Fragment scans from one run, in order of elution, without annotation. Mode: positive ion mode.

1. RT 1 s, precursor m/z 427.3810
Large, >10%: [203.0721 204.0921 139.0520 185.0741 70.9871 186.0840 140.0081 57.0661 121.0701]
Small, <10%: [122.1070 72.0611 80.9790]

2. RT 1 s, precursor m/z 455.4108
Large, >10%: [231.1610 71.0040 213.1821 175.0071 57.0150 66.9560 357.9861 97.1111]
Small, <10%: [134.0960 83.0220 268.1440 409.6740 90.9250 446.3290 437.1840 316.3150 228.7900 148.9150 200.9571 384.0010 211.9430 385.7690 189.8241 291.1640 329.3350 436.4191 351.1750 85.0220 177.1710 413.8921 432.2850 411.1710 357.0650 280.7960 134.8740 166.9071]

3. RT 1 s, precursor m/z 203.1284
Large, >10%: [161.0161 133.0571 119.0220 185.0640 143.1240 157.0011 146.1270 121.0990 147.1190 175.0230 69.0260 158.8631 115.0551 97.0240 109.1110 145.0600 95.1340]
Small, <10%: [188.0810 129.0170 116.0550 56.9370 54.8970 130.9550 87.0960 170.1880 141.1671 93.1030 114.0451 107.1000 79.0240 91.0470 134.9511 141.9141 81.0290 43.9531 160.0351]

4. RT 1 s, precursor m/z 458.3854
Large, >10%: [127.0050 181.1700 88.1000 109.1170 203.2611 199.2181 440.8391 395.2220 83.9120 408.8911 111.0360 338.2640 240.1640 294.8571 308.8250 265.1160 321.8560 387.7830 286.1160 200.9711 377.8410 82.9470 399.0520]
Small, <10%: [277.2550 241.2860 318.3950 352.9220 413.0470 324.2371 369.0760 184.9760 412.6750 381.4000 183.7870 234.9890 340.2350]

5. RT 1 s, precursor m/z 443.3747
Large, >10%: [239.0591 221.1340 149.0240 166.9550 298.9571 355.0690]
Small, <10%: [72.9780 91.0050 284.8600 68.8911 203.1480 99.0670 285.3400 238.2910 239.8790 185.0961]

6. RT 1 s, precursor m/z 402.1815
Large, >10%: [99.0471 225.9550 296.1631 225.0470 100.0301 240.0101 300.0770 222.1241 239.0630 221.0290 171.0591 148.9581 314.0821 149.9650 166.9651]
Small, <10%: [294.9471 185.0480 73.0500 90.9570 313.1510 228.0170 226.9750 295.2770 167.9720 129.0820 334.8760 299.1040 281.1891 270.0710 282.0410 54.9141]

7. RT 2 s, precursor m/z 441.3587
Large, >10%: [99.0120 352.0911]

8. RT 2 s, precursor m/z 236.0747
Large, >10%: [56.9370 180.1550 219.0210 94.9940 140.9430 57.9221 179.1320 55.9450 104.0980]
Small, <10%: [58.8990 159.0550 42.9850 123.0430 77.0591 107.0170 217.9330 89.0140 133.0841 166.1250 124.0690 157.0880 68.9981 105.0890 116.9681 208.1131 220.9560 146.9030]

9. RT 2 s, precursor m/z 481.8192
Large, >10%: [407.9090 425.7290 90.9311 438.0470 345.7180 330.7411 426.0620 414.0641 425.3470 400.0990 454.0330 341.0760 390.0490 446.2090 183.9440 383.7610 364.0601 374.7960 410.2090 392.1720 379.0201 166.9520 264.0410 202.9780 389.3470 373.7440 311.6880 393.6971 452.4881 270.7531 388.1481 169.1021 465.0770 429.0530 409.7770 184.8210]

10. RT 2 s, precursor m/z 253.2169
Large, >10%: [197.1131 99.0100 56.9571 140.9870 179.0621 95.0680 97.0860 123.0200 81.0450 69.0150 229.0661 184.9340 105.0900 109.0991 84.9250 225.0320 83.0930 111.0780 235.1150 107.0400 147.0600 70.9790]
Small, <10%: [154.9871 188.9880 236.1610 59.0320 195.1530 198.9971 133.1030 150.9200 66.9520 136.9040 93.0740 138.8910 135.0281 216.9640]

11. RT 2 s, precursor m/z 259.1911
Large, >10%: [214.9920 129.0231 158.8840 111.0210 54.9360 99.1070 101.0271 56.9430 175.1660 184.9011 86.0351 212.9410 94.9601 202.9461 141.9631 70.9580 68.9680 156.8820 240.7510 146.9690 72.9410 154.9380 241.1190 135.1130 109.1370 137.1170 217.0131 105.0530 116.9770 133.1700 97.0741 168.8610 188.9590 121.1510 143.1510 80.9461]

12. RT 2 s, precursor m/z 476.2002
Large, >10%: [372.1800 227.9370 300.3630 301.1160 299.1920 240.0600 302.0821 227.1370 221.9840 167.1021 296.9630 224.0141 242.1770 299.9760 241.2350 149.9920 240.8990 226.8020 220.8221 149.0610 226.0791 151.0380 298.2460 224.9180 239.0731 300.7530 371.1940 222.9800 296.0731 297.3290 169.0160 449.0701 388.9431 313.9621 280.9371 355.9690]

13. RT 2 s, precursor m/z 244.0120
Large, >10%: [83.0790 54.9300 159.8600 72.9861 215.9440]
Small, <10%: [84.9361 112.0250 131.9241 226.1021 129.8900 56.9970]

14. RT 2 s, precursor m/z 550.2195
Large, >10%: [239.9870 239.0900 222.1120 226.1420 241.2080 221.0711 223.0800 226.8990 372.0091 224.9640 300.9750 242.0701 297.2061 298.9741 369.9820 224.1140 302.0620 167.0730 149.8921 297.9961 356.1910 300.2031 296.2340 228.0490 355.0020 169.0161 370.9660 371.3370 148.9291 73.0661 315.8520 358.2880 266.8581]
Small, <10%: [284.1820 359.9320 508.9690]

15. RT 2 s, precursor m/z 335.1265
Large, >10%: [148.8691 120.9431 85.0120 96.9950 247.0710 266.8070]
Small, <10%: [91.0271 240.9601 189.8181 145.0421 81.0211 70.9420 133.0331 64.9390 235.0271 212.7990 57.0300 135.0170 244.9000 289.3060 159.0430 289.0050 217.0530 208.8100 178.9711 220.9110 282.7240 261.2050 218.1960 280.9420 260.8530 307.2240 288.6810 251.7520 257.3050 119.1111]

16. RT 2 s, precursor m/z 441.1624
Large, >10%: [99.0650 352.2060]

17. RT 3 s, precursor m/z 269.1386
Large, >10%: [99.0850 100.0371 57.0850 158.1020 71.0831]
Small, <10%: [82.9480 102.9771 71.9970 252.0641 88.0841 129.0991 59.0390 164.8860 225.9230 197.8071 153.9160 121.1511 170.0400 151.1691 184.9061 180.9840 42.9051 112.0531]

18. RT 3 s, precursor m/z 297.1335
Large, >10%: [227.0341 225.0500 54.9351 91.0340 72.9640 56.9420 281.0820 81.0580 228.8580 68.9171]
Small, <10%: [225.9721 282.9011 83.0150 85.0441 71.0340 93.0930 97.1251 283.2640 74.9790 229.2000 227.9381 95.0320 74.0790 269.1620 211.1140 111.1220 230.8660]

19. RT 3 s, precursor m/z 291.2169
Large, >10%: [56.9570 58.9560 121.0800 273.1400 197.0291 95.1190 109.0911 149.1881 107.0591 178.8630 85.0670 123.0891 231.1700 111.0830 89.0431 254.8231 202.2050 146.9690 165.0741 99.0321]
Small, <10%: [189.2120 159.0151 171.0480 273.7801 81.0550 175.0250 134.9800 176.8790 237.9011 82.9381 143.1900 207.2040 162.9220 93.0630 203.0160 183.1120]

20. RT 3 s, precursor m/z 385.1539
Large, >10%: [227.0440 224.9690 241.0870 238.9880 72.9890 149.0420 300.8611 223.1290 245.9210 297.0600 220.9630 226.0050 222.0861 91.0210 228.9961 166.9560 218.1030 150.8860 301.2841 169.0381 314.7600]
Small, <10%: [263.9880 240.0540 298.9561 75.0360 162.0150 171.8940 159.8561 164.8491 92.9890 330.7931 231.0601 168.0840 369.1140 336.9310 326.9120]

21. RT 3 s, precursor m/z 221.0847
Large, >10%: [149.0621 73.0041 91.0500 93.0451]
Small, <10%: [75.0161 208.9821 177.1111 44.9361 205.0530 91.9740 95.0320]

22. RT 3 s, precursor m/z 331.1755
Large, >10%: [99.0411 228.9650 271.0310 108.0400 91.0310 176.8580]
Small, <10%: [117.0980 174.9760 148.9781 85.0150 56.9251 160.9551 92.0241 64.9950 72.9850 214.7610 101.1160 83.0980 241.0671 89.0950 215.0680 171.0560 97.0470 211.2050 203.0430 80.8820]

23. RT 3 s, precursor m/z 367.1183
Large, >10%: [244.0190 226.0251 58.9530 56.9160 184.8760 349.1841 84.9920 117.1111 165.0070 231.0221 299.2041 101.1051 95.0100 311.1021 261.9160 306.8501 347.3020 211.0200 287.3221 312.7241 265.1281 257.1501 82.9240 64.9420 196.9930 90.8960 110.9801 349.9011 321.2300 284.8271 108.9381 241.1150 222.8650 291.1860 279.2321 120.9880]

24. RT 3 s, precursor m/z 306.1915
Large, >10%: [99.0820 112.9960 72.9940]
Small, <10%: [111.0791 56.9981 107.8591 88.9210 54.9431 288.2101 253.2910 133.9730 151.0270 259.9000 86.0540 248.7930 229.8700]

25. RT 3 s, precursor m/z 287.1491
Large, >10%: [99.0140 69.0340 111.1311 269.0250 161.9301 56.9940 62.8861 161.0020]
Small, <10%: [83.0820 217.9950 124.8961 94.9840 72.9330 54.9591 97.0041 224.7381 171.9930 177.0880 198.9780 171.1870 84.9651 80.9601 270.9530 117.0771 146.9151 64.9281 163.8391 170.8170 229.1400 241.1701 215.0101 163.1121 113.0811 271.2650 136.9340 186.9980]

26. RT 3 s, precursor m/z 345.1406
Large, >10%: [222.0390 204.1390 275.2220 184.8780 56.9000 83.0880 327.2790 328.1810 225.2381 129.0940]
Small, <10%: [85.1050 141.9310 239.0830 122.8790 72.9870 147.0710 121.1480 246.1481 263.3200 281.0470 326.8730 165.0960 223.2271 287.8891 251.1691 283.7350 160.9370 200.8280 243.1290 70.9570 104.8861 255.0631 163.0020 198.0180 279.1890 303.1380]

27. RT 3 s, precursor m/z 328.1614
Large, >10%: [239.0570 221.0880 225.0470 98.9990]
Small, <10%: [226.9690 233.9500 56.9670 91.0100 154.0000 73.0360 152.9070 111.1280 229.2880 97.1200 228.0581]

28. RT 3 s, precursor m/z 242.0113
Large, >10%: [86.0180 158.0920 160.1000 126.1070 215.8241 176.0690 56.9250 224.2740 81.1140 185.9620 168.9870 87.9740 167.0050 83.0720 114.1260 95.0101 225.0901 109.0580 233.8581 71.0221 232.0150 181.0721 101.9760 107.1460 135.1110 146.9520 81.9831 84.0330 68.9401 100.0610 143.1651 129.1150 199.9671 92.9880 165.1200 111.1470]

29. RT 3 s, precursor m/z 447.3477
Large, >10%: [148.9890 150.0040 362.0010 168.1150 166.9710 360.8810]
Small, <10%: [56.9871 72.9481 91.0780 92.0320 99.0580 86.0201 168.8670 366.9491 324.8751 141.9810 100.0970 360.0620 413.1730 227.1510]

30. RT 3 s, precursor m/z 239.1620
Large, >10%: [221.0880 91.0691 73.0410 44.9271 105.0550 89.0570 123.0470 56.9690 149.0380 95.0300 58.9540 71.0211 163.0580 147.0440 133.0950 81.0130]
Small, <10%: [211.0921 54.8960 69.0191 93.0021 193.1720 197.2250 164.8720 111.1050 109.0061 64.9770 182.9911 160.8971 85.0670 83.0250 167.1680 42.9030 151.0880 194.9001 224.9111 203.2100]

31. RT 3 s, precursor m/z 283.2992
Large, >10%: [142.0341 88.0591 54.9090]

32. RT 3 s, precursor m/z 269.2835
Large, >10%: [99.0540 54.9121]
Small, <10%: [56.9421 83.1060 81.0690 69.0270 85.0820]

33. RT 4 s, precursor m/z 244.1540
Large, >10%: [54.9260 159.9970 72.9280 216.1290 112.0050 84.9750 157.8391 129.9211]
Small, <10%: [225.9701 132.1100 187.9100 56.9710 163.0270 197.9851 102.9821 69.0141 123.0291 57.9811 116.9191 213.8691 162.0141 121.0381 140.9461 233.9250 114.0440 111.0650 170.0450 198.9900]

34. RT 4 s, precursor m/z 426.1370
Large, >10%: [228.8940 271.0261 349.0960]
Small, <10%: [229.2421 100.9510 289.0751 56.9530 230.7810 409.0760 169.1591]

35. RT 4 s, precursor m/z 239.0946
Large, >10%: [222.0960 90.9840 158.0100 72.9791 88.9340 80.9340 176.1951 211.8910 83.0670 187.1640 69.9551 56.9130 124.0590 103.0170 122.1011 105.1120 73.9031 152.8510 165.1570 95.9990 86.1150]
Small, <10%: [93.0550 194.2051 113.9210 164.0600 230.0140 232.0040 204.8950 128.1390 234.7930 148.8650 107.0620 43.9171 69.0300 99.0830 137.1830]

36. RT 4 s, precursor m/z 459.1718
Large, >10%: [300.0410 225.0610 239.0270 240.1020 166.9471 299.0570 148.9870 226.0321 222.0670 221.1520 72.9090 90.9931 168.0200 296.0100 149.9650 370.1650 282.1270 369.2860]
Small, <10%: [315.1331 228.1100 238.1210 133.0111 284.3011 282.9431 226.7870 280.8401 220.1250 314.1840 418.7380 259.0810 92.0370 330.7731 442.0641 227.1910 294.9720 213.0930]

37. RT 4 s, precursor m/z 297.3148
Large, >10%: [227.0421 57.0131 226.0280 225.1021 91.0620 283.0421 72.9870 228.9430 69.0691 81.0800 96.9990 70.9640 281.0470]
Small, <10%: [83.1170 85.0720 125.0450 111.0821 74.9580 211.0050 266.8481 95.0600 92.0830 74.0790 109.1241 261.2260 78.9731 123.1040 230.9941 279.3320]

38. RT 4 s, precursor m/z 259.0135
Large, >10%: [129.0370 101.0270 56.9540 110.9980 175.0471 215.0320 159.0060 71.0010 147.0920 185.0640 241.1590 55.0190 133.1731 217.0071 69.0681 109.1480 213.1120 156.8870 81.0590 189.2171 121.1380 123.1460 186.8641 137.1311 98.9500 166.9810 83.0660 199.2050 105.0450 160.9930 95.0290 176.9500 231.0130 130.9250 256.9501 89.0410]

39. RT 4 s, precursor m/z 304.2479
Large, >10%: [111.1080 69.0360 113.0011]
Small, <10%: [98.9940 54.9730 199.2171 57.0611]

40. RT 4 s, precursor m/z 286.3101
Large, >10%: [56.9860 85.1050 111.0230 69.0340 83.0410 98.9870 162.9930 71.0851 97.0900 269.9880 125.1540 42.9410 218.9660 240.2961]
Small, <10%: [72.0590 142.9831 152.9100 262.9871 268.0280 80.9941 187.9161 251.1930 198.2231 89.1240 144.1671 137.1770 185.0050 233.2360 173.0251 114.0770 95.0390 253.9530 201.0700 253.0750 145.0940 269.1021]

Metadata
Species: Homo sapiens
Acquired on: Orbitrap Eclipse
Material: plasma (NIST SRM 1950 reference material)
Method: MS/MS in quadrupole linear ion trap
Data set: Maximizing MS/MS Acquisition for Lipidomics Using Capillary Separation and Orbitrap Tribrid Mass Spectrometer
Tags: lipidomics, nanoLC, tribrid instrument
Accession: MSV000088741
